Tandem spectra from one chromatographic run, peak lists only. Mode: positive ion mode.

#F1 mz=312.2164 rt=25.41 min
strong (>30%): 57.0371 222.1220 225.9320 239.1500 240.0190
medium (5-30%): 68.9711 71.0100 73.0970 73.9920 83.0070 85.1170 91.0591 95.1191 121.0210 123.1100 125.0780 147.0951 149.1440 151.1470 164.9920 189.0331 221.0511 224.9570 225.2731 227.1790 249.0590 267.1320 276.9460

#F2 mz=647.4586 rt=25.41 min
strong (>30%): 535.3820 591.4141
medium (5-30%): 385.1680
weak (<5%): 183.9281

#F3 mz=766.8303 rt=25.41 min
strong (>30%): 183.8920
medium (5-30%): 86.9310 88.1121 126.1530 480.4611 526.3880

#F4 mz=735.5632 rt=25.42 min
strong (>30%): 146.9030 184.0381 185.0350 611.5290
medium (5-30%): 186.0611 589.4960

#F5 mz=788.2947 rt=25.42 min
strong (>30%): 147.0011 606.4600 730.5570
medium (5-30%): 184.0681 279.3200 605.5411 729.5200
weak (<5%): 81.0540 185.1060 186.0701 584.4750

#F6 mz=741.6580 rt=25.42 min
strong (>30%): 184.1111 185.1060 600.5541 682.4930
medium (5-30%): 186.0701 313.2641 314.3440 557.6550 558.5621
weak (<5%): 556.6000

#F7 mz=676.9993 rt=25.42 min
strong (>30%): 386.7021 401.9670 428.6660 429.0770 470.7801 512.8500 513.1790 527.8470 555.0250
medium (5-30%): 358.7690 368.8300 386.3160 387.0280 402.3520 402.7950 426.9320 443.0390 443.9181 468.1370 471.2090 478.4960 484.8680 485.9071 505.1711 527.0211 555.4510 560.0910 586.9980

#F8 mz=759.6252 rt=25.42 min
strong (>30%): 184.0950 184.9570
medium (5-30%): 185.9680

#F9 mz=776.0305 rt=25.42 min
strong (>30%): 184.0611 355.0690 356.1010 357.0280 358.0840 358.9290
medium (5-30%): 73.0130 90.9701 146.9210 148.9590 222.9991 284.9481 286.0160 287.0730 299.0540 300.1390 301.2500 359.7740 360.9080 362.0471 363.0551 373.1480 374.1941 429.0260 431.1211 432.9311 594.6610 637.5280

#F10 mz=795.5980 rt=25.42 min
strong (>30%): 184.0470 185.0480
medium (5-30%): 86.0920 146.9581 186.0580 590.6260 612.5480 736.5820

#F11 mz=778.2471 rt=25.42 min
strong (>30%): 184.0370 637.6450
medium (5-30%): 73.0230 86.1020 91.0580 95.0570 147.0210 223.0760 284.9801 286.0030 287.1680 299.0250 299.8910 301.0410 355.1090 356.1130 357.0530 358.0440 359.0700 360.0170 360.9290 362.0770 373.0591 431.1021 595.5180
weak (<5%): 343.0060 513.0390 719.5840

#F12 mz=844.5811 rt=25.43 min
strong (>30%): 184.0670 661.5720
medium (5-30%): 86.0930 146.9050 264.2550 785.5551
weak (<5%): 639.5680

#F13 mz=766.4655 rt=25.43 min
strong (>30%): 183.9360
medium (5-30%): 480.4011 526.3980 625.5500

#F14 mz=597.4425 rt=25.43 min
strong (>30%): 485.4110 541.4330
medium (5-30%): 83.0750
weak (<5%): 80.9670 429.2380

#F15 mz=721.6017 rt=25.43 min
strong (>30%): 184.0331 597.5620
medium (5-30%): 146.9581 185.0721 186.0930 575.5340 721.5961
weak (<5%): 85.9830

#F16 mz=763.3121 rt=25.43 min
strong (>30%): 164.0110 184.0730 624.5651
medium (5-30%): 68.9950 120.9840 130.0250 146.9511 184.9420 287.1120 287.9420 582.6700 592.5060 602.2891 602.5970 625.0970 706.4880 717.3020 722.2480 722.7031 748.4371 755.0070
weak (<5%): 95.1211 716.5180 753.6281

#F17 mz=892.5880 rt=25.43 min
strong (>30%): 183.9861 624.5760 630.4090 631.7330 632.6520
medium (5-30%): 109.0670 116.9980 122.9730 138.9740 149.0740 208.9491 282.0690 301.0401 327.2090 357.9640 360.8960 362.2241 457.3410 499.4750 510.2650 528.3400 532.3160 572.5400 597.9770 620.8150 629.7270 784.5601 832.4760

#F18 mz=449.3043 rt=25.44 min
strong (>30%): 337.1400 393.2271

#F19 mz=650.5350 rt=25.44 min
strong (>30%): 339.2610
medium (5-30%): 80.9580 133.0470 184.0460 217.2030 337.1820 615.6141
weak (<5%): 89.0351 95.1320 109.1211 235.2751

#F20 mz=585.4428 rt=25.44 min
strong (>30%): 473.4390 529.3931
medium (5-30%): 417.4360

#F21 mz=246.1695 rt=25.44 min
strong (>30%): 69.0311 115.1200
medium (5-30%): 54.9080 73.0470 81.0401 83.0210 94.9140 97.1040 98.9531 101.0451 109.0710 111.0940 112.1070 123.1020 133.9980 141.1670 150.9251 161.9360 169.0160 211.1380 215.8851 218.1251 228.1141
weak (<5%): 67.0151 143.9531 144.8160 200.2101

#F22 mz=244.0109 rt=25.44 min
strong (>30%): 55.0041 72.9940 82.9731
medium (5-30%): 85.0101 129.9420 159.9890 215.9741 226.0361
weak (<5%): 97.0750 112.0491 157.8940 188.0890

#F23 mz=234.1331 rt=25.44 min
strong (>30%): 111.1470 155.0251 173.0040 217.1230
medium (5-30%): 54.9501 68.9380 70.9770 82.9780 88.9411 100.9680 109.0891 121.1190 129.0510 198.8800 199.2180 206.1500
weak (<5%): 97.0000 147.0681

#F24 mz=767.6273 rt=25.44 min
strong (>30%): 183.9871 184.9920
medium (5-30%): 527.3760 767.6230

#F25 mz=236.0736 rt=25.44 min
strong (>30%): 56.9591 95.1110 140.9690 219.0311
medium (5-30%): 55.9770 57.9670 58.8971 77.0070 104.1230 105.0210 179.1170 180.0981
weak (<5%): 133.1060

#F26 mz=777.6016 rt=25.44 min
strong (>30%): 184.0950 637.5911
medium (5-30%): 86.1210 146.9550 595.5790 719.5610
weak (<5%): 357.0800

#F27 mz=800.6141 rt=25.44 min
strong (>30%): 184.0300
medium (5-30%): 86.0760 185.0310 186.1400
weak (<5%): 187.0780 800.6110

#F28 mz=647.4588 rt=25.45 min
strong (>30%): 536.2991 592.4460
medium (5-30%): 184.0031 295.0231 351.2050 441.3250 442.3781 526.3860 535.3970 591.3190 615.0670
weak (<5%): 297.1240 384.9910 449.2261 536.6630

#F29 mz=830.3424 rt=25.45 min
strong (>30%): 184.0611 649.5280
medium (5-30%): 86.0331 147.0160 355.0960 627.5300 773.5800

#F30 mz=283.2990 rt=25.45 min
strong (>30%): 88.1011 142.0480
medium (5-30%): 54.9180

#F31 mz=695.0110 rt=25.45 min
strong (>30%): 526.8890 554.0390 585.9091
medium (5-30%): 183.9471 185.1561 357.7931 384.7121 385.6930 427.7591 428.9561 439.8520 441.6501 442.6521 457.0580 458.7650 468.7260 469.8130 470.2811 484.1371 484.8751 511.1220 511.9460 512.9840 525.8760 552.9490 592.2690 595.9920 636.0760

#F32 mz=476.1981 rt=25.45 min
strong (>30%): 86.0780 97.0470 141.9800 149.0721 149.8970 166.9550 184.0700 202.1880 222.1581 224.0531 224.9851 226.0870 227.0530 228.0741 239.0130 240.0080 241.0870 242.0630 297.2620 298.0450 298.7030 299.8420 300.3500 300.9100 301.2510 301.9950 372.2460 420.2660

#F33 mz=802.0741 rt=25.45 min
strong (>30%): 184.1080
medium (5-30%): 86.0330 146.9071 184.9091 280.1180 306.3210 464.2830 511.3770 552.1741 602.7471 619.2661 664.7581
weak (<5%): 81.1050 85.0600 314.3021 472.7240 488.1651 576.8500 592.5601 602.2530 619.6480 623.2680 709.9390

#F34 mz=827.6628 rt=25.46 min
strong (>30%): 184.0621 646.5231
medium (5-30%): 86.0810 146.9910 185.0370 770.6160
weak (<5%): 186.0271

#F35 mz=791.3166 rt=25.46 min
strong (>30%): 184.0960 732.6260
medium (5-30%): 162.9091 185.0450 623.5160 650.6240
weak (<5%): 147.0171 389.0620

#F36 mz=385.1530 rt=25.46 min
strong (>30%): 225.1290 227.0290 241.0990
medium (5-30%): 73.0880 74.0931 75.0731 91.0730 149.1340 150.9490 166.9660 168.9980 221.0921 222.1250 223.0870 224.8120 226.0890 228.7541 238.9760 240.0170 243.2151 283.0391 296.9890 298.1250 299.1250 301.1480 331.2090 358.7240 369.1520

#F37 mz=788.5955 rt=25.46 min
strong (>30%): 184.0630 185.0940 186.0190 729.5391
medium (5-30%): 146.9921 187.0750 279.2961 605.5100

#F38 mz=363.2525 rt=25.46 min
strong (>30%): 57.0241 149.0201
medium (5-30%): 89.0540 95.0890 251.0020 307.0591 345.2940
weak (<5%): 71.0000

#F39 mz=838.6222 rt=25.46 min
strong (>30%): 183.9720
medium (5-30%): 86.0811 185.0660 186.0600

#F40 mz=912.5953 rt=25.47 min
strong (>30%): 81.0510 282.9500
medium (5-30%): 78.9970 92.9540 95.0740 97.1060 105.0540 121.1430 122.0670 133.0650 134.9410 170.8560 183.9710 188.1431 219.9351 267.8881 279.1761 283.9711 305.2581 528.2950 561.9250 562.4431 609.4860 611.4330 629.7040 630.5161 652.6120 853.2720

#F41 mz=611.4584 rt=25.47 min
strong (>30%): 556.4570
medium (5-30%): 239.0561 284.9921 299.0650 355.0970 356.0991 357.1201 500.4010 555.5450 557.0540
weak (<5%): 356.6720 416.9791

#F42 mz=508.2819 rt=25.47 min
strong (>30%): 104.0910 183.9920
medium (5-30%): 56.9830 86.0430 123.0960 412.0770 452.4781 478.2310 490.2490
weak (<5%): 123.9470 258.0221 431.1290 490.6821

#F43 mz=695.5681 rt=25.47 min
strong (>30%): 184.1201 185.0311
medium (5-30%): 186.0931
weak (<5%): 187.0890

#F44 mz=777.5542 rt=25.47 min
strong (>30%): 146.9711 184.0630 572.5370 594.6100 718.5970
medium (5-30%): 147.9360 148.9410 185.1020 186.0920 355.0860 356.0200 357.1490 357.9840 386.3051 387.1140 388.2950 571.5651 592.5430 593.5211 717.6021
weak (<5%): 91.0350 95.0830 207.9690

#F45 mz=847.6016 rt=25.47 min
strong (>30%): 184.1030
medium (5-30%): 86.0930 185.0331 570.3801 664.4510

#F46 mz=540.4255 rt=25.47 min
strong (>30%): 340.3990
medium (5-30%): 123.0900 133.0180 283.3011 300.9970 366.3151
weak (<5%): 102.0920 479.9730

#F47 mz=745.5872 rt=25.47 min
strong (>30%): 184.0170 604.6041
medium (5-30%): 146.8830 185.1260 186.0811 602.6270 603.5110 621.6050
weak (<5%): 86.1040 95.1180

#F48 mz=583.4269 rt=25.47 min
strong (>30%): 471.3130 527.4460 583.4291
medium (5-30%): 94.9940 122.9711 216.1910 279.2750 341.2170 401.2510 415.3840
weak (<5%): 71.0110 81.0420 83.0181 109.0091 149.1590 159.0820 433.0090

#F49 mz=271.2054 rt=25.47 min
strong (>30%): 54.9200 56.9680 95.0990 108.9320 130.1051 142.0840 147.0550 159.0951 189.1330 201.1000 229.0511 253.1650
medium (5-30%): 67.0610 70.9870 83.0800 93.0061 98.9880 100.0001 102.9430 106.9760 133.0070 143.0820 145.0480 161.1300 187.0211 211.0140 214.9041 215.2501

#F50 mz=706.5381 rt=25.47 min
strong (>30%): 184.0251 185.0460
medium (5-30%): 186.0050 264.3200
weak (<5%): 262.1670

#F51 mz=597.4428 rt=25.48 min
strong (>30%): 486.3100 542.4400
medium (5-30%): 121.0210 485.3560 486.8741 541.4120
weak (<5%): 184.0731 299.3100

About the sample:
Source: Homo sapiens
MS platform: Orbitrap Eclipse
Sample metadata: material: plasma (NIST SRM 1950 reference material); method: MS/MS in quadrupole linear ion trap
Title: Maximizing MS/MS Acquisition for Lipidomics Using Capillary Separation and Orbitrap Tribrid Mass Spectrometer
